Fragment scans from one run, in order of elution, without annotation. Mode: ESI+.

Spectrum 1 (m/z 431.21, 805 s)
367.1703|66
368.0994|60
371.2743|63
377.1916|47
385.2057|150
387.2208|72
395.1347|172
412.1830|125
413.1378|999
414.0195|109

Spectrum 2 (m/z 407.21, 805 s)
319.1616|41
343.1459|59
345.1114|45
347.1435|40
361.1428|165
362.0525|49
363.0472|75
371.0806|154
389.1408|999
390.1435|105

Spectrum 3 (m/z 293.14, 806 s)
229.1886|51
233.0419|77
247.1205|172
249.0703|83
251.0570|60
257.1086|137
265.1003|93
274.1652|105
275.1129|999
276.0398|78

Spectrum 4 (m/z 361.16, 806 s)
297.1089|73
299.1118|44
301.2112|46
315.1122|168
317.1782|50
325.0421|180
333.1848|46
342.2867|290
343.0933|999
344.0723|79

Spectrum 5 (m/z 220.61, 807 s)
160.9592|117
174.9989|164
176.0710|55
177.0625|60
177.9772|80
178.9928|121
192.0716|97
193.0437|130
202.0623|485
203.0525|999

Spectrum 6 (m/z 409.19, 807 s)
281.0008|49
345.1687|68
349.0384|56
363.0017|169
364.0713|74
373.2187|162
377.0908|61
390.2861|104
391.1009|999
392.1875|112

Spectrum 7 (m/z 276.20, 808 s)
204.1565|774
205.0459|60
218.1511|165
220.1087|62
230.0918|94
232.1616|83
233.0593|999
234.1354|187
248.1108|70
258.0788|492

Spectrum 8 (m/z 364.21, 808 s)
110.9552|93
161.0089|75
202.1309|71
232.9944|808
318.1063|169
319.1108|98
328.2204|125
345.1851|109
346.1286|999
347.0804|350

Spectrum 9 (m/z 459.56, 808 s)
397.1324|69
413.1725|97
414.1054|66
415.1810|99
416.2235|72
423.1014|229
424.2455|66
428.0955|45
441.1666|999
442.1093|356

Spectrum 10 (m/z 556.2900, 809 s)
493.1480|60
494.2661|60
510.1645|83
511.0132|59
520.1368|202
520.9902|270
537.3148|182
538.1465|992
539.0102|999
546.7045|59

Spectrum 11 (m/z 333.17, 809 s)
269.2634|46
273.1632|49
287.1864|107
289.1764|47
297.0676|114
315.0935|999
316.1070|54

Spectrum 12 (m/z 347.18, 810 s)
269.0014|46
283.1176|66
285.1465|85
287.0691|58
301.1015|207
303.1424|93
311.1399|161
328.2005|41
329.0916|999
330.1249|55

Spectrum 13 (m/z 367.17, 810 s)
174.9847|55
234.9912|41
303.1254|61
307.1913|67
321.0982|169
322.0878|72
331.1074|192
348.1844|164
349.0332|999
350.1776|135

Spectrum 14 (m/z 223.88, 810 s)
162.9785|248
164.8833|163
167.0739|72
177.0151|197
179.1053|70
181.1218|116
182.8991|68
195.0225|101
204.9948|999
206.0407|571

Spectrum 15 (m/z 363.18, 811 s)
299.1160|78
303.0687|54
317.0898|128
327.0931|181
344.2212|136
345.1053|999
346.0735|79

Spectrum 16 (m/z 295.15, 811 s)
166.9133|82
235.2045|84
236.9736|111
249.0658|159
253.0856|116
259.0332|144
265.0815|77
276.2008|92
277.0786|999
278.0923|78

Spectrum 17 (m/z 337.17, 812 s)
273.2181|53
277.1691|59
291.0963|105
292.0579|66
301.1087|155
305.0710|44
309.1107|47
319.1134|999
320.2593|51

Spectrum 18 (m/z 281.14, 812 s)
195.0350|44
221.1402|82
225.1476|45
235.0297|168
237.1951|100
239.2163|43
245.0402|163
253.1102|116
263.0842|999
264.1046|50

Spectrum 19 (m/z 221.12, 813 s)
136.9279|70
160.9495|68
162.9687|255
174.9678|175
177.0835|46
179.0508|290
193.0494|123
203.0150|999

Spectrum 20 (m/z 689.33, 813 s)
599.1620|81
625.1084|68
627.2266|71
628.6604|65
644.2279|96
645.3270|170
653.2137|227
670.2676|381
671.1738|999
672.0911|179

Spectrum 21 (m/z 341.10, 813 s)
239.1032|124
243.0074|672
253.1383|111
260.9551|999
277.0431|179
281.0495|194
295.1104|348
297.1725|105
305.2123|110
323.0729|839

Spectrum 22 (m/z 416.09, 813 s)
338.0449|136
353.1212|106
370.1675|96
370.9979|80
379.9733|62
380.9518|44
397.2574|136
398.1123|999
399.0338|84

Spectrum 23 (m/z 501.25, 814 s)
383.0434|49
439.1604|93
447.1438|52
455.1835|157
457.2280|190
465.1123|222
473.0645|59
482.6960|218
483.2015|999
484.0126|203

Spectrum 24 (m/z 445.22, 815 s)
381.0363|82
383.2256|46
399.2701|140
400.1841|62
401.1895|102
402.1239|44
409.2354|146
426.2226|115
427.1434|999
428.2140|128

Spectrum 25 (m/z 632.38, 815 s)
509.3409|98
570.3160|126
578.5386|96
586.2352|92
588.3585|170
595.9949|165
597.0786|427
597.6825|110
614.1312|999
615.1057|806

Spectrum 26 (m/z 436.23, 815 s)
373.0618|58
376.2813|67
390.1565|100
391.1968|129
392.2496|75
400.1934|132
401.0026|142
417.2311|92
418.0816|999
419.0308|418

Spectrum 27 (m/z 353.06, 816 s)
207.1135|70
236.1055|129
288.9590|51
307.1119|151
309.2089|54
317.0316|139
321.1249|44
334.2022|212
335.0414|999
336.0456|66

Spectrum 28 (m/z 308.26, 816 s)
98.0122|163
115.9369|514
170.0506|114
184.0454|754
222.2397|177
262.1275|96
263.0417|252
266.2066|123
290.0959|999
291.0472|370

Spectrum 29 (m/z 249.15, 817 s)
145.0427|57
159.0428|47
175.0836|48
185.0635|65
189.0904|111
191.0866|60
203.0845|284
207.1779|43
213.0553|87
231.0459|999

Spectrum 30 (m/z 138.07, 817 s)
93.9769|68
95.9431|999
96.8646|477
106.1092|42
108.1194|96
110.0184|497
119.9587|877
120.9691|173

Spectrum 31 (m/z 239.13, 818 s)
136.9774|93
153.0268|111
160.9904|59
179.0722|97
180.9808|60
193.0531|109
196.9835|238
203.1021|70
210.9779|98
221.0024|999

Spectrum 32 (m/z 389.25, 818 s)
309.1870|47
325.2898|46
331.2029|95
343.1061|145
345.2848|77
353.1930|191
357.0191|55
361.1273|80
371.1104|999
371.9443|111

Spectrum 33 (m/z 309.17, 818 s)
115.9025|74
183.9728|97
245.0652|84
263.0581|275
264.0896|49
265.1006|50
273.0611|130
290.2828|106
291.0817|999
292.1545|47

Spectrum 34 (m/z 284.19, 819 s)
239.0627|999
266.0645|260
267.1208|126

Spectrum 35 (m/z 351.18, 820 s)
273.1385|41
291.0084|61
305.1211|136
306.2369|48
315.1297|153
323.1317|61
333.0718|999
334.0694|100

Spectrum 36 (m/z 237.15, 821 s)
159.0759|999
163.1252|140
173.0666|144
177.0519|472
181.0518|411
191.0794|208
195.1549|121
201.0138|146
219.0405|962
237.1500|215

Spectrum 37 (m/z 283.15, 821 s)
221.1790|59
223.1454|89
237.1659|149
239.0460|75
241.1223|63
247.1038|145
251.0772|69
255.1165|175
265.1462|999
266.0988|77

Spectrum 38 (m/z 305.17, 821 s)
221.1333|85
245.1031|99
249.0692|53
259.1207|195
261.0823|77
263.0556|64
269.1099|118
277.2242|90
287.0770|999
288.1161|96

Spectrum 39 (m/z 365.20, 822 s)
303.3464|50
305.1824|56
319.0414|130
320.0234|45
321.1737|53
329.0943|154
332.9563|46
346.1878|108
347.0905|999
348.0471|137

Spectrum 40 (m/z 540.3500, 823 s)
224.1342|148
268.2479|172
284.1805|301
412.0662|143
479.9184|553
480.8783|105
504.3181|201
505.1047|285
522.2018|999
523.1493|409

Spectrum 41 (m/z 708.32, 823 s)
496.2317|60
628.1835|110
646.0312|140
661.8087|82
663.0771|70
663.9880|72
672.3268|97
673.1025|95
690.1384|999
691.0944|250

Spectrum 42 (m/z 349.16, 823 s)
285.0938|68
289.0620|56
303.1479|142
305.2191|43
313.0485|181
330.1715|58
331.0536|999
331.9777|69

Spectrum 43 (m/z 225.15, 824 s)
109.0498|67
164.9832|130
167.0336|52
179.0269|190
183.1704|87
188.9524|87
197.0659|125
206.2062|62
207.0593|999
210.1712|51

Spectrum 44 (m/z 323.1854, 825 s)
235.1376|589
259.0868|63
263.1565|71
277.0028|106
278.1018|50
278.9944|58
287.1782|197
295.1512|40
305.1042|999
306.0212|86

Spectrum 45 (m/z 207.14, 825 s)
122.9410|287
147.0199|69
149.1546|46
150.8864|169
161.0573|100
164.9618|139
171.0525|132
179.1092|75
189.1210|999

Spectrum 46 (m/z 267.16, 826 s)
203.0126|56
207.0820|108
211.0263|54
221.0191|92
224.9724|55
231.1132|105
239.0723|174
249.0977|999
250.1187|67

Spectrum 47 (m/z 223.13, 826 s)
149.0840|44
161.0736|53
163.0183|238
165.0339|81
167.0312|70
177.0438|255
181.0508|121
187.0881|48
195.1177|66
205.0465|999

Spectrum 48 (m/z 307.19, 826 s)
235.1034|53
243.1125|115
245.0760|53
247.0746|136
261.0660|213
271.0500|170
279.0021|57
288.2827|106
289.0829|999
290.1616|49

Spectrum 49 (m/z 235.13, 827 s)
171.1827|62
175.0691|145
176.9412|50
179.1105|233
188.9776|331
190.9417|66
193.0763|132
199.1109|62
207.0540|113
217.0379|999

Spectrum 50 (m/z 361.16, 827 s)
297.0699|97
299.1769|59
301.1679|81
315.0635|169
317.1154|48
325.0532|133
333.1385|44
342.0530|134
343.1013|999
343.9745|73

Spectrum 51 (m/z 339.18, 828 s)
275.0786|44
279.1013|67
293.1432|168
294.1650|74
295.0941|52
303.0781|131
311.2185|66
321.1267|999
322.0650|100

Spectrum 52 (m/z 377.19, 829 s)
313.1865|81
331.1065|173
341.1157|121
358.0120|85
359.0833|999
360.0512|78

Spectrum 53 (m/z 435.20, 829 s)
371.2487|56
375.2773|41
381.1454|60
389.1596|176
390.1453|71
391.1735|68
399.1486|229
416.2954|127
417.0936|999
418.1176|110

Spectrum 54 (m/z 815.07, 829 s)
752.7243|124
761.2619|168
765.9083|101
768.2431|139
771.1505|138
778.5165|127
796.2726|999
797.1277|956
797.8438|151
805.6637|102

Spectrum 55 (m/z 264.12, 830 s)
204.1343|54
218.1165|139
219.1156|572
220.0898|105
222.0507|51
228.0300|48
232.2083|65
236.2500|132
246.1392|728
247.0271|999

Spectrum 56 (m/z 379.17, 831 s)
315.0674|62
332.9854|149
334.1615|55
335.1051|81
343.0783|136
360.2753|100
361.0355|999
362.1628|104

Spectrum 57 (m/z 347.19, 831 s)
285.1861|59
287.0067|115
301.0838|220
303.1112|63
305.1447|42
311.0938|199
319.2368|56
328.1849|44
329.0734|999
330.0623|58

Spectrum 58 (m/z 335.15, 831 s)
271.0475|88
275.0470|62
289.1517|169
291.1411|43
299.1644|211
307.1480|51
317.0943|999
318.0014|43

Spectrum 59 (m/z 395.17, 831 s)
331.1098|56
349.1082|170
350.1382|67
351.2193|40
359.1040|149
367.0805|55
377.1480|999
378.0335|143

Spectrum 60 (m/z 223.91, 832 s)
124.9664|158
138.9998|999
162.9838|229
163.9899|108
164.9784|140
176.9855|204
178.0396|122
181.1414|130
205.0161|817
206.0793|612

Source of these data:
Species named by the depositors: Coral reef sea water
Instrument: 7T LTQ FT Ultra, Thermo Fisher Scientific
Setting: near-shore hard bottom reef
Method: reverse phase LC, positive ESI, FT-ICR
Material: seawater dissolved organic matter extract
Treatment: off reef seawater
Title: MetaboLights MTBLS281 - GNPS Sponge exhalent seawater contains a unique chemical profile of dissolved organic matter
MassIVE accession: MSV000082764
